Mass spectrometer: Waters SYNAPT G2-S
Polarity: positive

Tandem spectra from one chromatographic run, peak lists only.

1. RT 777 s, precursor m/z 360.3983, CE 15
peak_mz	relative abundance
58.069	1
91.063	7
109.114	1
171.126	1
172.092	1
178.140	2
216.165	1
243.070	1
252.257	1
268.326	37
269.330	5
270.336	1
275.153	1
289.283	1
290.139	1
293.062	1
298.940	1
302.948	1
316.825	1
329.258	1
352.812	2
360.397	100

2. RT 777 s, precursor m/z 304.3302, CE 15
peak_mz	relative abundance
79.062	5
83.093	2
91.062	74
91.909	2
92.064	8
122.072	7
135.105	5
143.061	2
147.118	4
157.115	7
176.043	2
191.098	2
197.052	2
203.994	2
212.258	60
213.260	7
213.265	2
225.955	3
280.087	3
285.226	5
290.175	2
304.332	100

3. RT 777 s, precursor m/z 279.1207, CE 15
peak_mz	relative abundance
77.046	10
79.061	3
99.073	3
119.098	3
123.015	4
133.038	4
140.950	3
158.074	6
171.054	7
173.063	5
173.072	7
173.096	3
177.121	4
183.055	15
197.189	4
200.928	5
201.066	100
202.068	12
225.834	6
238.012	3
253.077	4
279.120	59

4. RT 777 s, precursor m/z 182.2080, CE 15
peak_mz	relative abundance
83.093	100
122.092	58
125.011	52
150.131	31
182.207	98

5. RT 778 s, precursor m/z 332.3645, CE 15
peak_mz	relative abundance
65.044	1
91.062	26
91.085	1
92.066	3
95.128	1
99.010	1
109.139	1
141.927	1
144.897	1
166.945	2
171.131	1
172.125	1
187.128	1
216.775	1
240.292	58
241.295	15
242.297	1
257.884	1
266.966	1
274.990	1
275.829	1
332.365	100

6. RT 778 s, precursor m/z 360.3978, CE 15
peak_mz	relative abundance
84.090	2
91.063	3
146.113	3
150.104	3
151.063	2
152.097	2
163.066	2
167.088	2
170.172	4
195.166	2
196.092	1
228.104	1
244.937	3
250.091	2
268.326	60
269.325	3
269.333	3
270.336	3
316.196	2
328.003	3
352.409	2
360.399	100

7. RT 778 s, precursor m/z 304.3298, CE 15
peak_mz	relative abundance
91.063	15
92.066	6
112.121	2
124.052	2
140.052	2
152.040	5
160.126	1
176.102	2
177.833	4
178.067	2
184.061	2
191.158	2
198.937	2
200.164	2
212.257	45
213.260	13
236.134	2
244.932	1
265.119	2
274.152	1
285.219	1
304.330	100

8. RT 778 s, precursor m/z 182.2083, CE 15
peak_mz	relative abundance
95.955	27
100.026	100
124.958	49
137.119	45
138.076	71
153.126	29
155.133	63
169.116	61

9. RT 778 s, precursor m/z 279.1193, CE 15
peak_mz	relative abundance
91.059	5
105.054	5
171.050	5
172.060	4
173.068	33
183.054	5
183.096	6
186.107	5
200.920	7
201.064	30
201.069	100
202.068	19
202.075	7
203.073	8
213.152	4
218.940	9
230.041	4
264.116	7
267.023	5
269.833	25
276.877	5
279.121	89

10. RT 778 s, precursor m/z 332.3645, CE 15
peak_mz	relative abundance
58.069	1
91.062	20
92.067	1
136.114	2
170.111	1
231.242	1
240.293	50
240.766	1
240.813	1
241.295	13
242.304	1
274.155	1
297.925	1
304.262	1
310.949	1
318.245	1
324.020	1
332.364	100

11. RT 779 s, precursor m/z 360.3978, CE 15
peak_mz	relative abundance
58.070	5
91.063	26
117.081	2
125.062	3
151.073	4
182.126	2
200.953	2
203.130	2
216.920	2
225.120	4
260.128	2
268.252	2
268.325	63
268.738	2
269.328	13
270.340	3
281.157	2
294.096	3
344.912	2
346.005	2
346.289	3
360.400	100

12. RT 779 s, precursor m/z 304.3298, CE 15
peak_mz	relative abundance
58.070	9
91.063	11
92.067	3
115.063	3
125.070	3
133.117	2
169.146	3
187.188	3
193.136	4
212.099	3
212.258	52
213.006	2
213.263	4
214.096	3
237.206	3
244.158	3
258.966	3
260.188	3
269.257	3
289.242	3
290.237	4
304.330	100

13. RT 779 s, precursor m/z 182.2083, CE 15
peak_mz	relative abundance
88.083	44
93.066	42
96.119	28
97.992	100
106.075	62
154.090	43
165.118	96
166.122	30
168.088	48
182.205	60

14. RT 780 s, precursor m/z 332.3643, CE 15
peak_mz	relative abundance
51.072	2
65.044	1
69.046	2
80.043	1
91.062	24
110.869	1
113.901	1
122.033	3
123.080	1
151.085	1
194.971	1
207.984	1
221.763	1
229.103	2
240.293	57
241.296	9
244.863	1
280.908	1
289.795	1
290.237	1
322.302	1
332.364	100

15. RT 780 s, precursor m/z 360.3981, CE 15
peak_mz	relative abundance
58.069	2
91.062	18
108.097	3
137.951	1
142.966	2
167.165	1
196.886	1
226.205	1
243.951	2
250.223	2
252.821	5
262.007	1
267.837	2
268.327	35
269.325	5
269.332	6
296.234	3
300.184	1
301.156	5
339.704	2
349.941	1
360.398	100

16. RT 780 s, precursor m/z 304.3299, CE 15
peak_mz	relative abundance
65.046	4
91.063	30
118.046	6
134.111	2
135.102	3
160.130	3
164.110	3
170.119	2
186.113	2
187.170	5
212.257	67
213.262	16
218.946	3
230.266	2
232.748	3
244.137	2
255.180	2
264.141	2
281.911	3
289.205	3
290.181	3
304.330	100

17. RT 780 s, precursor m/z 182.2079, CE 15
peak_mz	relative abundance
70.071	62
97.049	100
100.121	28
101.135	58
133.090	58
138.069	26
159.078	28
166.076	51
182.208	25

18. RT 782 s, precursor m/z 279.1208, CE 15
peak_mz	relative abundance
92.058	7
112.086	3
128.072	8
129.076	4
151.087	3
151.138	3
154.094	3
169.069	5
173.069	20
174.069	3
183.052	8
188.159	8
199.051	4
201.066	100
202.068	23
219.079	5
236.117	7
244.940	3
246.170	5
249.083	5
264.160	6
279.120	66

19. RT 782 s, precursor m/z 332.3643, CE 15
peak_mz	relative abundance
58.070	2
65.043	1
82.075	1
91.063	23
92.066	2
174.121	1
240.292	56
241.294	12
241.303	2
256.195	1
314.253	1
332.364	100

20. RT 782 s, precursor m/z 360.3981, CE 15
peak_mz	relative abundance
55.060	1
58.070	1
66.048	2
74.908	1
79.059	1
91.063	17
92.065	1
120.092	1
147.092	1
189.081	1
230.192	1
266.991	1
268.326	39
268.955	1
268.983	1
269.331	5
286.340	1
294.256	1
297.164	2
302.122	1
347.186	1
360.397	100

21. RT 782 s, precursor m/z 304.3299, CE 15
peak_mz	relative abundance
91.063	40
92.064	5
120.099	5
132.093	3
144.094	5
146.086	2
158.112	3
175.133	7
176.046	4
184.132	3
184.934	3
193.122	4
212.258	58
213.252	2
213.263	6
220.118	2
226.159	3
250.201	2
286.151	3
289.184	3
290.218	8
304.329	100

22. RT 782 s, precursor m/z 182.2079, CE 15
peak_mz	relative abundance
84.088	81
108.094	83
151.037	88
182.206	100

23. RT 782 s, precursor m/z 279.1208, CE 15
peak_mz	relative abundance
117.067	16
128.074	19
130.089	4
144.072	4
152.074	7
153.119	4
168.096	6
170.047	3
171.050	19
173.069	27
179.122	5
183.057	12
184.931	7
192.111	4
201.066	100
218.140	4
221.196	3
221.935	5
235.104	10
237.952	4
260.262	5
279.122	96

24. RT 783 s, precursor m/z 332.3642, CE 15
peak_mz	relative abundance
58.071	1
71.998	1
91.063	16
91.968	1
92.066	2
110.864	2
112.116	1
116.874	1
144.881	1
169.840	1
172.000	1
190.203	1
238.259	1
240.293	42
240.727	1
241.297	9
246.114	1
259.136	1
286.232	1
296.237	1
323.073	2
332.365	100

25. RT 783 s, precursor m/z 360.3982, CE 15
peak_mz	relative abundance
91.062	18
121.113	2
136.125	3
152.084	2
164.126	2
167.184	2
177.106	2
217.116	4
233.180	2
258.172	2
258.208	2
265.041	2
268.326	47
269.334	10
270.334	4
272.136	2
275.138	3
281.905	2
285.223	4
289.204	2
342.926	2
360.398	100

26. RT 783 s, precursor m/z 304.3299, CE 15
peak_mz	relative abundance
91.063	18
91.119	2
92.068	6
94.073	4
110.072	4
116.070	2
153.117	2
154.104	2
155.106	3
204.975	2
210.957	4
212.258	46
213.262	8
216.161	2
234.975	2
239.970	3
242.909	2
245.934	2
257.983	1
286.172	4
300.047	2
304.330	100

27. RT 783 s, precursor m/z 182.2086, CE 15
peak_mz	relative abundance
95.068	20
114.122	100
122.108	18
128.076	9
147.102	12
168.083	11
182.209	48

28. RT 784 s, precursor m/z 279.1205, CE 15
peak_mz	relative abundance
77.048	9
95.009	5
97.084	5
107.012	4
107.092	4
129.083	17
133.032	5
147.048	3
152.077	5
153.083	7
155.099	4
173.068	11
173.074	8
174.072	7
174.186	6
184.055	4
201.066	100
201.764	4
202.070	22
203.178	6
236.114	6
279.121	34

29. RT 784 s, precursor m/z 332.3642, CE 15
peak_mz	relative abundance
58.070	1
91.062	22
92.065	2
120.102	1
200.926	1
212.089	1
220.905	1
240.293	55
241.296	10
242.298	1
261.078	1
276.159	1
280.901	1
332.365	100

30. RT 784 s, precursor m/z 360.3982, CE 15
peak_mz	relative abundance
58.070	2
91.064	23
112.096	2
130.168	2
142.091	2
149.036	2
170.102	3
182.212	1
213.163	2
251.767	2
260.230	2
268.326	28
268.330	13
268.764	1
269.331	11
270.336	2
284.173	2
292.709	3
325.990	2
335.275	2
345.283	2
360.398	100

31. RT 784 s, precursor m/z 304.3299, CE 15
peak_mz	relative abundance
84.088	2
91.062	36
92.063	5
148.077	2
152.086	3
152.120	4
191.087	2
192.981	3
212.258	55
213.259	6
218.075	2
234.174	4
236.114	4
244.940	3
246.208	3
261.125	4
265.045	3
265.126	3
270.193	3
286.988	4
288.258	2
304.330	100

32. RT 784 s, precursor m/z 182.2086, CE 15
peak_mz	relative abundance
106.075	16
154.104	43
182.205	100

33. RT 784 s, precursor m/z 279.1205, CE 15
peak_mz	relative abundance
80.055	3
84.051	3
106.063	2
122.115	5
128.072	4
144.887	3
145.113	3
154.092	4
171.050	3
172.061	3
174.072	4
180.922	3
183.050	4
201.065	83
202.066	15
202.940	3
203.069	4
207.199	3
213.096	3
262.166	5
263.200	5
279.120	100

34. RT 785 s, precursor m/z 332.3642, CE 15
peak_mz	relative abundance
58.071	1
64.081	2
67.076	1
91.063	27
92.065	2
99.892	1
114.086	1
121.967	1
157.166	1
229.214	1
240.293	49
240.816	1
240.850	1
241.296	13
242.298	1
245.862	1
258.298	1
270.754	1
275.297	3
280.761	1
307.943	1
332.364	100

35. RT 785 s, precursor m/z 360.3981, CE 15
peak_mz	relative abundance
65.042	2
91.062	10
125.144	2
133.115	3
134.109	2
134.119	2
152.130	4
162.146	3
169.865	4
183.093	2
195.117	2
239.242	2
244.722	4
254.041	3
268.327	59
269.329	13
270.090	7
270.334	2
289.689	2
327.025	2
346.184	2
360.399	100

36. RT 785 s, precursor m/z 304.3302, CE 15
peak_mz	relative abundance
91.062	45
92.984	2
95.072	2
112.032	5
121.105	3
136.077	3
138.083	4
151.098	5
151.936	2
155.106	3
168.098	3
196.153	5
212.257	84
213.261	9
213.268	2
225.959	5
227.896	4
234.117	2
289.239	3
289.258	5
299.114	3
304.329	100

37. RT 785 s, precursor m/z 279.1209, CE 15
peak_mz	relative abundance
122.033	5
122.084	4
141.154	4
153.086	5
154.093	8
155.100	3
159.053	5
170.043	5
171.049	8
173.070	25
183.054	4
191.017	4
200.942	4
201.066	100
202.068	18
208.167	6
218.942	4
219.188	3
220.936	3
234.960	3
249.123	3
279.119	67

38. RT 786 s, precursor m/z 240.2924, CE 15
peak_mz	relative abundance
80.045	4
96.076	16
156.117	9
161.996	4
162.819	6
163.972	11
170.108	8
171.036	5
172.123	4
181.012	4
183.195	5
196.814	4
197.088	9
207.041	7
215.106	6
240.293	100

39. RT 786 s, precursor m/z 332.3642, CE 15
peak_mz	relative abundance
58.072	1
91.063	21
92.065	1
123.101	1
240.292	44
241.295	10
242.299	1
250.992	1
278.914	1
292.302	1
307.121	1
332.365	100

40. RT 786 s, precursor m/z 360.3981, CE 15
peak_mz	relative abundance
74.899	2
91.063	15
141.069	2
159.095	1
209.187	1
214.052	2
221.175	2
226.238	2
240.881	1
256.293	1
268.327	43
268.858	1
268.970	2
269.325	2
269.331	4
270.268	2
288.299	1
290.959	5
304.032	8
312.132	1
315.159	3
360.398	100

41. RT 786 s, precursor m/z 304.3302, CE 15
peak_mz	relative abundance
58.070	1
91.063	30
92.067	7
108.089	2
146.115	3
149.132	2
156.091	2
158.979	3
164.945	2
166.149	3
204.078	2
204.118	1
212.258	31
213.262	6
225.971	2
240.077	5
245.190	4
256.966	1
270.187	1
287.172	2
289.243	1
304.330	100

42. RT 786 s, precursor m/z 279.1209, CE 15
peak_mz	relative abundance
77.046	3
122.103	3
128.072	3
128.084	3
129.076	5
141.082	3
161.095	3
163.070	3
166.105	4
167.068	3
173.069	12
183.054	4
201.065	100
201.926	4
202.066	7
202.073	7
219.940	3
226.806	19
228.196	4
245.907	8
253.847	6
279.121	35

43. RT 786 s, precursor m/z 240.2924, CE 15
peak_mz	relative abundance
105.081	28
107.094	23
109.112	39
110.082	21
124.966	12
137.129	45
138.963	20
139.962	26
211.071	17
214.058	27
240.293	100

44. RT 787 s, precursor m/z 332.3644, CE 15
peak_mz	relative abundance
80.098	1
81.088	1
91.063	18
92.066	2
99.989	1
107.085	1
119.987	3
121.059	2
128.974	1
147.103	1
157.190	1
207.200	1
240.217	1
240.292	46
241.296	9
242.298	1
264.983	1
278.908	1
291.348	1
298.909	1
298.917	1
332.364	100

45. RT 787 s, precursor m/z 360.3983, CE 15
peak_mz	relative abundance
58.070	2
91.062	20
92.067	2
120.092	1
145.115	2
190.157	3
234.142	3
240.125	5
258.102	1
258.908	1
268.326	39
268.869	2
269.325	5
269.331	8
270.332	2
279.151	4
282.212	2
333.834	3
334.112	1
341.210	3
344.259	3
360.399	100

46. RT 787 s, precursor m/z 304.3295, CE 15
peak_mz	relative abundance
72.093	2
91.063	26
92.067	2
160.050	3
184.929	4
188.807	2
212.260	62
213.262	30
214.266	4
216.161	3
217.187	4
220.109	3
223.130	6
260.917	2
269.225	2
269.983	2
270.153	5
276.261	3
304.329	100

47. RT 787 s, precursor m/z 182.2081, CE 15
peak_mz	relative abundance
100.119	47
139.100	44
182.206	100

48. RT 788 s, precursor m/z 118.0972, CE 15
peak_mz	relative abundance
77.985	35
93.051	36
118.098	100

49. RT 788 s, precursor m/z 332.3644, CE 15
peak_mz	relative abundance
91.063	22
92.066	1
92.069	1
102.928	3
176.162	1
240.292	45
241.297	7
242.287	1
242.296	1
300.192	1
332.365	100

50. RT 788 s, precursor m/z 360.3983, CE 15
peak_mz	relative abundance
58.070	2
91.062	19
92.065	3
146.072	3
170.083	2
195.113	3
218.973	2
223.110	2
252.769	2
258.917	1
268.325	46
269.328	3
269.334	6
270.121	2
299.087	2
303.260	6
304.113	2
305.915	5
313.040	17
334.699	2
342.736	3
360.399	100

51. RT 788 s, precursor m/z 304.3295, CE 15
peak_mz	relative abundance
71.091	6
91.063	43
93.079	7
108.078	3
110.964	5
138.966	7
174.071	3
186.107	7
189.116	4
200.927	2
204.156	8
212.156	4
212.208	3
212.258	97
213.259	16
213.266	12
215.103	5
227.164	6
255.995	4
261.217	3
262.155	10
304.329	100

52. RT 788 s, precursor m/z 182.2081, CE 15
peak_mz	relative abundance
77.047	100
109.081	55
150.054	55
154.088	91
154.103	40
182.209	28

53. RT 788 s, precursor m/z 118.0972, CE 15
peak_mz	relative abundance
85.853	100
87.563	4
94.069	7

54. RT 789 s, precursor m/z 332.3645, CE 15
peak_mz	relative abundance
58.090	2
64.035	1
65.043	1
90.967	1
91.063	18
92.065	1
96.040	1
129.020	2
194.950	1
198.869	1
208.839	1
212.038	1
212.260	1
230.061	1
240.293	47
240.749	1
240.856	1
241.295	6
272.878	2
280.274	1
305.362	2
332.364	100

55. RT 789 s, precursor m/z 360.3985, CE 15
peak_mz	relative abundance
91.063	18
92.065	2
93.066	3
106.098	1
107.058	2
155.847	29
170.208	1
195.107	4
200.913	7
229.120	2
234.196	2
244.252	1
246.180	4
252.253	2
268.326	52
269.330	7
279.911	3
300.960	4
345.245	2
345.298	2
356.763	1
360.397	100

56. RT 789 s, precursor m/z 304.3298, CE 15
peak_mz	relative abundance
56.890	56
91.060	16
91.063	19
92.065	7
92.070	4
100.009	9
104.915	34
120.075	5
152.201	6
165.132	5
166.176	8
176.968	6
196.074	91
210.147	10
212.258	100
213.264	17
248.071	10
249.892	18
267.023	6
291.776	4
299.061	16
304.331	93

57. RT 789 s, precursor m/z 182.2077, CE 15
peak_mz	relative abundance
55.985	56
94.040	53
96.088	50
100.120	100
109.087	47
146.107	77
150.049	44
182.206	77

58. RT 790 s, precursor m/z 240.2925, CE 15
peak_mz	relative abundance
109.021	11
144.096	14
157.185	26
164.995	17
169.151	10
176.981	16
184.081	14
190.024	15
197.091	11
224.129	25
227.154	8
240.293	100

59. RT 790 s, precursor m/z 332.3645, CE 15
peak_mz	relative abundance
65.045	2
91.063	18
92.064	2
184.141	1
240.292	58
241.296	13
242.293	1
280.905	1
293.103	1
311.911	1
317.869	1
332.364	100

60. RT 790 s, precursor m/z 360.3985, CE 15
peak_mz	relative abundance
78.993	1
82.072	1
84.088	2
91.063	14
92.066	1
95.093	1
162.110	2
163.087	1
183.096	1
231.079	1
232.995	2
258.245	1
266.986	1
268.327	29
268.905	2
269.260	1
269.331	11
285.305	1
315.236	1
327.995	1
344.226	2
360.398	100

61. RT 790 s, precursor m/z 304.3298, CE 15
peak_mz	relative abundance
65.046	8
91.063	41
98.068	4
106.076	2
123.090	4
142.092	3
148.118	3
151.146	6
171.136	4
179.066	3
183.086	3
200.930	5
212.259	80
213.261	18
214.262	6
218.155	6
270.927	3
276.125	3
278.144	3
288.192	4
289.253	4
304.330	100

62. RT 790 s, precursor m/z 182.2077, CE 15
peak_mz	relative abundance
55.058	30
80.981	28
96.078	55
106.074	96
106.972	38
131.073	83
140.064	100
140.979	64
150.052	55
158.899	36

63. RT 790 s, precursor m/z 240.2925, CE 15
peak_mz	relative abundance
79.059	34
80.900	10
84.090	21
114.050	31
134.106	11
138.033	14
138.124	22
155.100	15
160.081	35
179.124	22
182.207	25
184.055	15
184.901	12
195.035	18
213.144	19
224.987	29
240.292	100
